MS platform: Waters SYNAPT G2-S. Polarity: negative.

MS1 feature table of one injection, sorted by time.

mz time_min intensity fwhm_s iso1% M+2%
316.947 14.27 2.1e3 18 11 -
452.922 14.30 1.0e3 16 - -
339.867 14.30 9.3e2 18 - -
520.909 14.32 7.2e2 8 - -
588.898 14.34 4.4e2 21 - -
262.892 14.41 5.3e2 9 - -
560.760 14.44 5.2e2 12 - -
196.903 14.49 4.7e2 20 - -
560.763 14.52 4.9e2 23 - -
644.720 14.54 5.1e2 8 - -
576.733 14.55 7.1e2 10 - -
341.835 14.57 4.6e2 32 - -
241.911 14.57 4.2e2 15 - -
430.804 14.59 7.4e2 17 - -
192.910 14.59 5.1e2 32 - -
218.869 14.59 4.5e2 30 - -
410.822 14.59 4.2e2 11 - -
332.881 14.64 4.3e2 15 - -
472.836 14.72 4.8e2 7 - -
576.729 14.72 4.3e2 7 - -
